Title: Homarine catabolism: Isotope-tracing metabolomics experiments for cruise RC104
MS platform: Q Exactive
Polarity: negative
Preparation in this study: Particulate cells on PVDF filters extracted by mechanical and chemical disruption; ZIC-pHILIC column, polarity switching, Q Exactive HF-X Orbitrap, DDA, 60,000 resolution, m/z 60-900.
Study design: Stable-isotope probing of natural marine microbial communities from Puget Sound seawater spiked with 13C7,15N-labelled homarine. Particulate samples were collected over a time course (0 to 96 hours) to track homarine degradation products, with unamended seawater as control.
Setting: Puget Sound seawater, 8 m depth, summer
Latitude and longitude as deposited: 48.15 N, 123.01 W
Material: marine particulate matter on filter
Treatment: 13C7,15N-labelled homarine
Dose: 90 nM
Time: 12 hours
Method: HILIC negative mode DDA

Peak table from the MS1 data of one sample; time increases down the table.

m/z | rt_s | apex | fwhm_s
227.201 | 522 | 1.4e4 | 33
92.928 | 522 | 1.3e4 | 33
61.017 | 523 | 3.5e4 | 11
61.115 | 523 | 2.2e4 | 17
95.975 | 525 | 5.0e4 | 108
140.964 | 525 | 3.9e4 | 28
134.048 | 525 | 1.6e4 | 20
198.074 | 525 | 1.4e4 | 11
172.957 | 526 | 8.6e4 | 90
246.929 | 526 | 1.7e4 | 40
188.939 | 527 | 6.6e4 | 53
139.015 | 527 | 2.0e4 | 6
176.816 | 528 | 7.0e4 | 9
172.023 | 528 | 5.8e4 | 15
212.017 | 528 | 5.3e4 | 18
121.028 | 528 | 3.4e4 | 56
61.002 | 528 | 2.3e4 | 10
180.812 | 528 | 2.2e4 | 12
160.954 | 528 | 1.5e4 | 16
160.097 | 528 | 1.5e4 | 15
178.815 | 530 | 6.9e4 | 10
93.016 | 530 | 2.1e4 | 25
93.033 | 531 | 9.2e4 | 113
61.115 | 531 | 7.9e4 | 17
133.014 | 531 | 2.9e4 | 15
94.992 | 532 | 3.0e4 | 157
175.060 | 532 | 2.1e4 | 15
146.081 | 532 | 1.7e4 | 12
160.848 | 534 | 3.0e4 | 16
158.850 | 534 | 2.9e4 | 11
148.961 | 534 | 1.3e4 | 32
106.980 | 535 | 3.1e4 | 20
178.086 | 535 | 1.7e4 | 13
138.066 | 537 | 6.4e4 | 18
113.034 | 537 | 2.5e4 | 16
226.873 | 537 | 1.9e4 | 8
152.886 | 537 | 1.6e4 | 11
130.040 | 538 | 1.0e5 | 14
123.055 | 538 | 1.0e5 | 19
148.051 | 538 | 1.0e5 | 15
171.067 | 538 | 1.0e5 | 9
133.051 | 538 | 9.6e4 | 15
134.035 | 538 | 9.2e4 | 16
157.051 | 538 | 8.6e4 | 14
118.040 | 538 | 8.2e4 | 13
163.062 | 538 | 7.8e4 | 15
110.035 | 538 | 7.3e4 | 21
150.066 | 538 | 7.2e4 | 16
147.067 | 538 | 6.9e4 | 5
159.067 | 538 | 6.7e4 | 9
95.024 | 538 | 6.7e4 | 16
107.024 | 538 | 6.4e4 | 14
162.066 | 538 | 5.1e4 | 15
175.062 | 538 | 4.9e4 | 6
146.071 | 538 | 4.4e4 | 14
279.756 | 538 | 3.9e4 | 8
149.046 | 538 | 3.9e4 | 14
90.008 | 538 | 3.7e4 | 8
146.035 | 538 | 3.7e4 | 14
135.055 | 538 | 3.5e4 | 5
137.035 | 538 | 3.3e4 | 48
108.055 | 538 | 3.3e4 | 17
133.040 | 538 | 3.3e4 | 20
96.055 | 538 | 3.3e4 | 45
116.024 | 538 | 3.0e4 | 13
89.013 | 538 | 2.7e4 | 14
165.077 | 538 | 2.3e4 | 47
160.051 | 538 | 1.9e4 | 14
95.060 | 538 | 1.6e4 | 10
139.015 | 538 | 1.5e4 | 13
252.884 | 539 | 7.4e4 | 10
254.882 | 539 | 6.7e4 | 13
275.760 | 539 | 4.4e4 | 8
202.073 | 539 | 3.3e4 | 13
119.060 | 539 | 2.3e4 | 15
162.900 | 539 | 1.9e4 | 14
122.071 | 539 | 1.7e4 | 9
277.758 | 540 | 8.4e4 | 9
61.002 | 540 | 2.5e4 | 49
139.050 | 540 | 1.7e4 | 21
157.011 | 540 | 1.6e4 | 9
220.819 | 540 | 1.3e4 | 9
68.013 | 542 | 1.1e5 | 11
111.055 | 542 | 9.2e4 | 14
86.023 | 542 | 7.3e4 | 16
124.050 | 542 | 7.1e4 | 15
93.008 | 542 | 5.2e4 | 15
125.034 | 542 | 4.3e4 | 18
114.018 | 542 | 3.9e4 | 9
360.871 | 542 | 3.9e4 | 61
177.077 | 542 | 3.5e4 | 15
173.046 | 542 | 3.2e4 | 15
295.689 | 542 | 3.2e4 | 42
190.073 | 542 | 2.7e4 | 15
94.003 | 542 | 2.3e4 | 13
133.059 | 542 | 2.0e4 | 14
120.019 | 542 | 1.7e4 | 9
151.050 | 542 | 1.6e4 | 15
310.674 | 542 | 1.5e4 | 8
138.906 | 542 | 1.4e4 | 5
148.062 | 542 | 1.3e4 | 15
121.051 | 543 | 9.1e4 | 14
122.035 | 543 | 7.9e4 | 16
99.019 | 543 | 5.8e4 | 18
189.077 | 543 | 5.0e4 | 13
65.997 | 543 | 4.7e4 | 35
134.071 | 543 | 4.7e4 | 14
121.039 | 543 | 4.2e4 | 14
120.908 | 543 | 4.1e4 | 15
173.082 | 543 | 3.5e4 | 37
198.078 | 543 | 3.2e4 | 19
208.110 | 543 | 3.1e4 | 27
286.731 | 543 | 2.9e4 | 42
146.024 | 543 | 2.9e4 | 37
172.062 | 543 | 2.7e4 | 13
161.046 | 543 | 2.3e4 | 21
198.798 | 543 | 2.3e4 | 46
107.037 | 543 | 2.2e4 | 16
225.089 | 543 | 2.2e4 | 9
80.929 | 543 | 2.1e4 | 15
160.062 | 543 | 2.1e4 | 14
135.030 | 543 | 2.0e4 | 14
191.057 | 543 | 1.9e4 | 10
166.061 | 543 | 1.8e4 | 11
150.030 | 543 | 1.8e4 | 11
78.930 | 543 | 1.4e4 | 11
158.046 | 543 | 1.4e4 | 17
211.280 | 544 | 4.0e4 | 9
108.019 | 545 | 7.5e4 | 9
76.987 | 545 | 6.5e4 | 8
97.039 | 545 | 6.4e4 | 18
186.078 | 545 | 5.9e4 | 19
66.008 | 545 | 5.3e4 | 10
387.670 | 545 | 5.0e4 | 36
175.062 | 545 | 4.0e4 | 13
96.910 | 545 | 3.9e4 | 14
144.056 | 545 | 3.9e4 | 16
74.023 | 545 | 3.0e4 | 21
343.880 | 545 | 2.7e4 | 17
161.082 | 545 | 2.6e4 | 13
247.806 | 545 | 2.5e4 | 42
152.045 | 545 | 2.3e4 | 20
162.078 | 545 | 2.0e4 | 9
216.088 | 545 | 2.0e4 | 14
174.078 | 545 | 1.9e4 | 12
140.045 | 545 | 1.9e4 | 11
388.639 | 545 | 1.7e4 | 11
162.840 | 547 | 6.4e4 | 15
308.676 | 547 | 6.1e4 | 51
379.600 | 547 | 4.8e4 | 38
180.841 | 547 | 3.4e4 | 17
331.655 | 547 | 1.7e4 | 14
457.867 | 548 | 9.8e4 | 12
459.865 | 548 | 7.8e4 | 12
455.869 | 548 | 7.3e4 | 13
169.849 | 548 | 7.2e4 | 50
472.860 | 548 | 5.0e4 | 14
300.685 | 548 | 4.9e4 | 18
468.864 | 548 | 3.9e4 | 16
345.878 | 548 | 3.3e4 | 13
235.930 | 548 | 3.0e4 | 27
264.736 | 549 | 6.8e4 | 17
262.738 | 549 | 5.9e4 | 26
207.898 | 549 | 5.2e4 | 15
178.843 | 549 | 3.6e4 | 11
212.018 | 549 | 3.5e4 | 21
330.885 | 549 | 3.5e4 | 12
278.716 | 549 | 2.8e4 | 30
94.029 | 549 | 2.1e4 | 32
610.839 | 549 | 1.9e4 | 11
461.863 | 549 | 1.9e4 | 12
205.900 | 550 | 9.6e4 | 15
470.862 | 550 | 5.5e4 | 15
61.998 | 550 | 4.3e4 | 22
228.877 | 550 | 3.2e4 | 19
61.026 | 550 | 3.2e4 | 22
80.929 | 550 | 2.8e4 | 17
80.902 | 550 | 2.6e4 | 38
200.822 | 550 | 2.2e4 | 35
78.930 | 550 | 2.0e4 | 42
80.728 | 550 | 1.8e4 | 16
81.104 | 550 | 1.7e4 | 16
116.070 | 551 | 5.4e4 | 17
245.808 | 551 | 5.3e4 | 17
203.902 | 551 | 4.4e4 | 18
63.999 | 551 | 4.0e4 | 32
226.879 | 551 | 3.0e4 | 27
171.847 | 551 | 2.8e4 | 42
215.082 | 551 | 2.5e4 | 22
292.005 | 551 | 2.2e4 | 23
434.791 | 551 | 1.9e4 | 16
117.091 | 551 | 1.7e4 | 45
332.883 | 553 | 3.2e4 | 14
151.025 | 553 | 2.0e4 | 35
123.644 | 553 | 1.5e4 | 12
299.685 | 554 | 8.9e4 | 47
371.609 | 554 | 6.0e4 | 21
61.016 | 554 | 4.4e4 | 10
212.873 | 554 | 4.2e4 | 20
211.280 | 554 | 4.1e4 | 12
